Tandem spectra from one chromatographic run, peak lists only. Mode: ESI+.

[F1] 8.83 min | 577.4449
[102.982;103 123.115;180 124.120;96 191.074;116 196.992;100 211.091;120 253.120;92 291.194;114 307.107;146 363.166;102 403.250;102 452.415;105 483.376;114 537.400;155 575.495;106 575.544;660 575.643;102 577.446;1000]

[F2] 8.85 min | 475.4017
[95.075;123 97.107;127 121.014;333 141.157;136 171.013;109 185.153;105 195.211;99 197.118;146 205.193;141 207.205;224 223.120;118 225.115;102 291.191;104 413.307;137 419.309;116 459.238;105 473.335;177 475.399;1000]

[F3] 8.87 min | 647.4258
[101.074;105 194.172;56 237.193;70 323.056;58 336.220;49 367.110;80 419.276;50 423.177;54 424.177;56 484.382;52 530.367;47 593.366;55 607.376;58 645.362;121 645.461;97 645.565;55 645.603;62 647.420;1000]

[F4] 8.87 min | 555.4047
[91.053;98 136.022;95 201.038;137 245.185;97 256.224;107 298.229;110 325.151;122 363.326;100 408.420;98 447.269;117 495.429;115 497.266;94 499.559;124 503.334;156 509.382;236 552.503;112 553.390;162 555.403;1000]

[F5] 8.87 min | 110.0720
[109.084;250 110.073;1000 110.106;170]

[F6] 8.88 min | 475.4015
[117.091;178 121.015;353 122.016;216 137.009;294 138.007;200 139.143;241 141.091;225 152.995;235 171.010;378 175.136;305 217.156;180 222.106;219 267.090;187 270.023;189 391.314;225 419.231;396 473.382;335 475.395;1000]

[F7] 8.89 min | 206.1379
[148.084;656 175.086;326 188.126;1000]

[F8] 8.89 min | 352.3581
[95.084;85 101.060;84 137.129;49 141.163;99 151.077;53 165.170;71 230.995;58 233.146;74 291.175;51 292.187;60 331.326;43 332.145;77 352.355;1000]

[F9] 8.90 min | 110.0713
[109.067;247 110.072;1000]

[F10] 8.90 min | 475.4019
[97.103;410 122.016;483 171.009;640 205.108;775 223.116;820 233.228;461 291.112;388 295.225;410 361.183;472 369.284;539 387.411;539 404.372;584 420.252;444 440.407;438 457.385;786 473.121;506 473.310;1000 473.464;410]

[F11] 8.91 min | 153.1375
[111.068;84 153.141;1000]

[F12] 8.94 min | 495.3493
[101.068;336 139.153;244 153.004;362 164.149;240 171.013;347 181.064;273 195.106;258 239.122;258 304.307;354 451.380;369 453.319;258 455.402;288 457.391;332 462.468;328 474.465;302 475.399;417 493.365;314 495.346;1000]

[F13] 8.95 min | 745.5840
[97.066;255 113.099;212 139.092;257 239.002;981 254.990;260 256.977;404 309.093;291 393.297;212 409.174;334 427.172;245 549.312;236 562.371;233 577.361;341 623.373;245 679.435;567 701.422;349 703.435;351 745.576;1000]

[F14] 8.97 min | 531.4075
[105.001;795 106.994;152 169.193;265 194.995;124 195.029;181 241.219;164 273.184;227 291.193;201 292.196;118 345.211;297 363.215;412 363.245;121 365.216;159 495.379;135 513.314;115 515.423;122 529.474;188 531.403;1000]

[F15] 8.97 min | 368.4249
[97.103;79 101.063;63 109.089;39 109.109;41 113.067;83 125.131;55 142.925;49 161.125;49 209.160;55 324.368;44 333.348;37 348.370;53 366.286;28 366.363;168 366.412;75 368.422;1000]

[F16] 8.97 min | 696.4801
[166.097;340 235.049;318 236.054;321 262.266;420 299.061;312 315.111;352 437.184;417 511.257;460 550.305;281 623.381;336 661.437;593 679.450;944 680.444;494 681.456;374 693.144;654 693.418;364 694.134;1000 694.614;463]

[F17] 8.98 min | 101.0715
[100.839;18 101.070;1000]

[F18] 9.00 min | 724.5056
[305.096;188 383.135;183 437.182;428 438.186;220 439.194;162 494.255;205 511.265;343 549.310;417 567.324;564 623.394;553 624.395;256 661.434;151 662.440;187 679.446;1000 680.456;227 721.488;153 722.157;164 724.507;973]

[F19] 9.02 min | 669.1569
[207.036;61 223.062;222 224.060;74 225.044;101 266.999;283 281.053;155 285.009;322 297.080;163 299.062;297 341.019;131 355.070;1000 356.071;324 357.066;115 371.101;814 372.100;200 373.102;243 429.096;82 430.087;117]

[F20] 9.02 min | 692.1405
[111.052;42 113.133;53 233.173;88 268.003;58 282.052;66 283.049;50 299.052;42 341.111;43 356.077;66 358.071;88 371.103;52 373.102;58 373.140;52 374.103;42 689.181;71 689.571;39 690.426;60 692.135;1000]

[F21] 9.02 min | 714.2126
[113.071;110 117.087;123 175.139;140 183.111;135 194.046;116 238.082;118 298.041;111 299.059;119 341.022;111 359.030;119 372.076;132 402.005;153 477.004;154 517.540;139 711.183;108 711.800;162 712.702;142 714.217;1000]

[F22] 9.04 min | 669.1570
[223.063;135 225.042;105 266.998;310 268.001;118 281.054;295 282.050;148 285.007;273 297.081;121 299.061;535 341.018;119 355.070;1000 356.070;486 357.070;260 371.100;994 372.099;289 373.088;308 429.091;241 430.089;168]

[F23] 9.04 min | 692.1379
[173.097;36 183.098;34 223.061;54 253.974;34 283.046;46 284.048;36 302.054;49 343.012;36 357.072;44 371.118;50 373.101;70 374.096;52 375.071;49 591.375;38 689.217;62 689.496;93 690.412;42 692.139;1000]

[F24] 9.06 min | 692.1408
[127.148;497 147.089;587 187.026;466 298.710;545 340.035;490 372.112;569 373.066;697 374.105;763 378.154;563 385.340;569 394.261;679 432.097;521 551.432;594 688.748;509 689.167;1000 689.494;915 690.422;836 690.517;509]

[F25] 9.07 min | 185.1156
[162.989;299 185.114;1000]

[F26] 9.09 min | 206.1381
[102.055;509 163.099;170 176.121;491 189.109;1000]

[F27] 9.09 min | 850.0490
[95.084;70 117.093;63 174.015;64 175.005;73 238.972;55 371.252;52 543.966;111 621.294;59 639.459;76 675.967;86 679.496;52 807.997;1000 808.438;60 809.002;212 809.990;65 827.664;72 848.074;83 850.053;454]

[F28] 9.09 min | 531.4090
[105.001;467 110.072;623 112.118;584 123.010;454 125.014;500 129.000;694 171.026;584 178.999;506 195.038;500 195.997;513 256.987;526 291.194;623 345.223;1000 364.234;519 509.289;643 510.296;545 529.396;481 529.457;591]

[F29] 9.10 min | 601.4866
[164.985;56 179.001;370 180.978;48 180.999;35 194.996;101 196.977;60 197.011;46 198.991;44 215.006;72 229.000;73 263.095;50 283.078;55 526.363;48 528.467;49 531.415;34 599.424;103 599.544;32 601.486;1000]

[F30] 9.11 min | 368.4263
[83.091;61 109.097;33 111.125;37 124.081;36 125.134;44 151.151;31 215.179;34 255.203;34 273.258;39 285.255;46 330.038;40 349.358;44 352.328;36 366.203;43 366.280;54 366.322;27 366.373;35 368.424;1000]

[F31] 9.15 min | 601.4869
[109.099;49 164.985;123 179.002;319 180.019;59 180.980;138 194.992;166 197.013;89 199.004;59 210.990;77 213.008;121 214.011;52 220.028;51 228.996;99 252.015;48 349.207;50 531.405;179 583.429;61 601.484;1000]

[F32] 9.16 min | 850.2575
[223.065;342 266.998;342 281.049;215 285.008;212 297.081;312 298.076;193 299.061;269 355.070;1000 356.072;419 359.027;227 371.100;954 372.101;235 373.097;274 429.089;248 445.121;421 446.119;171 503.099;167 807.997;604]

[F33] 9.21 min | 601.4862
[164.986;93 179.002;105 180.000;46 180.983;49 194.995;148 196.977;72 197.007;95 198.016;46 198.988;86 214.981;57 228.999;79 238.037;64 345.160;63 528.365;56 529.449;59 583.432;137 599.425;133 601.488;1000]

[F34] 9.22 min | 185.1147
[114.955;138 116.970;203 117.092;81 145.077;203 162.992;234 185.113;1000]

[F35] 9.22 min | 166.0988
[125.083;292 149.025;259 166.100;1000]

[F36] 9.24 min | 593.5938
[120.995;65 128.996;60 151.157;68 167.181;99 181.200;60 214.983;61 282.277;89 304.021;61 309.328;76 310.311;1000 311.312;604 327.338;451 328.332;91 355.231;68 533.519;65 577.417;68 590.562;107 593.597;836]

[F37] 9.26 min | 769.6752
[164.984;97 179.001;272 180.002;39 180.980;73 194.997;130 196.973;35 197.010;64 198.996;20 210.990;51 213.005;67 229.002;54 267.101;41 281.104;28 283.092;28 297.101;20 435.272;40 673.374;22 769.673;1000]

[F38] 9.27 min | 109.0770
[98.950;159 109.076;1000]

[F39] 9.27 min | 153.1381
[152.082;101 152.102;55 152.118;100 153.063;54 153.102;250 153.139;1000 153.162;139]

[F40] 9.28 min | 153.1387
[136.088;73 153.138;1000]

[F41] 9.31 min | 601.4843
[123.113;52 146.983;73 164.993;99 167.178;99 179.000;305 180.991;56 197.011;64 198.987;149 210.990;52 212.995;62 214.012;66 216.996;59 228.997;124 229.998;54 462.413;53 500.474;53 598.459;66 601.482;1000]

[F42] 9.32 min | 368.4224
[93.069;91 136.118;54 147.983;67 193.977;64 199.168;73 213.082;90 213.194;66 294.216;42 324.325;61 327.177;74 355.066;91 366.299;111 368.425;1000]

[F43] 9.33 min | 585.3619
[296.170;24 312.178;32 312.209;26 313.180;329 313.228;24 314.183;83 315.185;25 339.106;24 342.253;26 345.154;243 346.155;34 347.140;58 355.215;28 455.349;28 528.360;41 550.511;33 583.469;70 585.361;1000]

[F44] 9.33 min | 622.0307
[122.004;107 187.018;59 228.907;65 250.911;97 267.936;76 274.933;52 277.251;51 290.005;68 311.945;61 331.951;74 339.181;72 375.337;57 415.989;64 455.194;58 477.998;68 512.265;55 540.007;100 622.025;1000]

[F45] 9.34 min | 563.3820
[86.105;66 95.084;54 102.985;197 105.000;47 120.995;1000 122.991;55 126.133;53 167.176;113 169.194;69 170.199;60 282.287;60 289.182;241 290.178;76 292.207;54 309.326;55 310.328;46 561.450;47 563.383;51]

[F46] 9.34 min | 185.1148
[102.093;216 129.972;161 161.970;276 173.979;292 185.116;1000]

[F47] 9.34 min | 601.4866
[178.999;223 180.991;81 194.995;154 197.014;233 208.061;106 212.962;108 213.008;112 214.984;115 229.003;128 249.083;95 263.092;81 267.092;134 281.101;128 335.251;72 337.168;87 432.272;78 528.462;75 601.486;1000]

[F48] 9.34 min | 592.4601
[120.997;109 122.994;92 153.100;87 167.183;181 209.068;87 266.998;84 281.081;85 289.182;276 307.193;84 309.323;183 310.311;1000 311.318;281 327.332;374 405.278;163 433.292;79 546.379;80 572.443;90 592.459;727]

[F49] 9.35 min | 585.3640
[183.206;38 289.184;32 290.186;30 312.167;22 313.178;223 314.181;76 345.153;185 346.156;70 347.144;21 401.074;26 471.311;24 472.301;25 509.303;35 550.545;41 583.435;57 583.467;41 583.512;36 585.364;1000]

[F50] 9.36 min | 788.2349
[109.101;127 117.963;146 207.034;100 211.992;97 223.075;114 356.068;111 370.357;98 373.102;114 425.034;94 504.105;104 533.383;168 534.044;137 534.392;133 535.382;124 765.160;94 785.561;172 785.780;94 788.227;1000]

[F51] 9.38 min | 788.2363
[178.998;175 209.026;74 228.996;83 252.096;95 263.102;77 266.012;67 271.010;76 281.106;91 301.058;78 352.724;72 355.065;72 355.105;77 450.295;128 522.133;77 535.388;88 737.385;75 786.038;70 788.229;1000]

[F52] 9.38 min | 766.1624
[164.986;132 179.001;475 180.976;73 194.997;185 196.975;105 197.008;130 223.061;72 224.061;76 229.009;80 239.011;72 283.051;71 288.008;69 355.067;87 371.107;122 372.097;109 375.090;78 764.206;108 766.152;1000]

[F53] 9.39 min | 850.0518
[227.208;75 235.135;68 299.937;123 341.105;64 355.076;58 415.049;62 451.364;78 525.354;63 563.966;86 664.114;66 675.983;202 676.973;63 808.002;1000 808.998;114 809.031;82 810.024;66 832.627;92 847.725;59]

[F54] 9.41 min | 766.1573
[164.983;257 179.003;417 194.997;321 197.014;241 227.038;242 268.999;172 281.060;219 281.129;137 283.049;307 357.054;163 358.071;246 430.089;141 435.282;216 762.180;130 763.212;530 763.829;141 764.199;286 766.156;1000]

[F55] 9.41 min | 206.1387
[113.058;52 135.067;160 165.093;209 170.114;163 188.130;499 206.137;1000]

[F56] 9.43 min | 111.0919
[110.070;482 111.062;394 111.091;1000]

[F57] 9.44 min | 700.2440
[221.082;379 223.057;432 225.019;353 225.048;396 228.144;330 235.200;396 240.012;339 266.991;383 297.093;489 355.065;604 356.074;621 371.100;837 372.098;498 427.243;353 445.143;392 456.343;348 645.366;1000 646.361;577]

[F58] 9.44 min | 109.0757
[77.999;143 109.075;1000]

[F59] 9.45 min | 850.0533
[171.080;116 206.169;88 225.055;84 233.202;89 236.953;104 237.972;113 358.066;95 367.348;130 431.947;130 564.969;98 655.974;183 675.966;113 676.017;106 693.998;168 718.480;88 808.001;1000 809.000;157 850.049;576]

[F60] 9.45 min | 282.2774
[114.151;289 119.057;190 177.089;147 228.134;185 228.860;192 282.274;1000]

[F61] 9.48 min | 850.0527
[224.139;153 235.965;112 243.158;121 246.921;101 326.263;104 355.071;165 359.943;121 371.102;190 389.004;112 397.075;122 417.026;104 471.954;121 493.964;156 583.978;147 597.364;110 636.971;103 808.001;1000 809.005;418]

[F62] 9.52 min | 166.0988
[124.085;1000 125.066;908 149.086;632]

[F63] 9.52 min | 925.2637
[223.064;59 252.987;61 270.992;51 281.050;82 298.079;50 299.065;49 355.072;217 356.062;57 371.101;132 429.090;76 445.125;51 520.139;61 677.976;76 790.001;79 909.716;46 921.878;46 922.013;1000 923.014;312]

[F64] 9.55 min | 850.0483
[101.067;114 232.929;78 247.929;85 299.056;81 299.921;200 523.961;85 543.404;120 564.978;120 583.973;67 591.275;72 693.996;70 696.444;64 808.000;1000 808.946;76 808.999;76 809.245;74 828.545;120 850.055;402]

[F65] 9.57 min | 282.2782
[156.041;177 198.002;301 210.129;210 240.269;438 282.282;1000]

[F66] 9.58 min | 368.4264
[349.351;69 366.373;98 368.422;1000]

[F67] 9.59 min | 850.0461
[115.113;57 247.003;55 371.101;64 431.944;53 563.987;52 581.411;55 583.925;53 648.415;46 661.426;51 675.978;155 677.608;54 685.442;50 774.008;53 807.997;1000 829.923;52 846.976;56 847.109;69 850.043;257]

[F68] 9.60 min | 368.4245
[237.108;144 268.977;90 291.987;62 313.173;26 322.315;64 368.424;1000]

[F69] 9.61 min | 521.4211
[153.161;15 199.144;44 234.140;8 298.081;22 416.034;19 439.214;40 450.322;22 503.385;28 516.738;27 521.416;1000]

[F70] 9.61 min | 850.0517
[115.080;264 223.122;104 292.966;109 299.064;121 299.926;109 319.929;113 363.917;150 407.185;154 407.222;127 454.943;137 541.457;113 592.586;170 675.982;158 807.999;1000 808.105;150 808.999;221 836.682;182 850.052;473]

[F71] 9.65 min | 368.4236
[139.075;123 186.217;150 307.190;146 368.422;1000]

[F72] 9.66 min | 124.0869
[105.954;33 124.087;1000]

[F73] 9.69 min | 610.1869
[101.060;119 221.093;144 223.066;101 241.080;121 266.991;107 295.094;102 299.062;89 309.133;139 326.954;125 327.962;110 355.075;550 356.069;142 357.061;217 402.980;195 416.040;119 571.528;90 607.464;125 610.185;1000]

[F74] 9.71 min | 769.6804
[179.000;1000 180.003;246 180.998;223 195.981;219 197.017;481 198.990;288 210.993;408 212.001;281 213.012;288 214.981;400 229.002;808 248.999;338 267.089;385 281.110;346 282.102;269 449.315;473 766.677;231 767.595;223]

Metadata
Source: Homo sapiens
Mass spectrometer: maXis
Preparation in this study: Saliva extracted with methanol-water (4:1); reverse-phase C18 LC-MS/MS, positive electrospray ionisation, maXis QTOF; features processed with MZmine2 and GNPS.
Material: saliva
Extract: methanol-water (4:1)
Clinical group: severe dental caries
Method: C18 reverse phase, ESI positive, maXis
Dentition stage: Mixed
Data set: Children Saliva
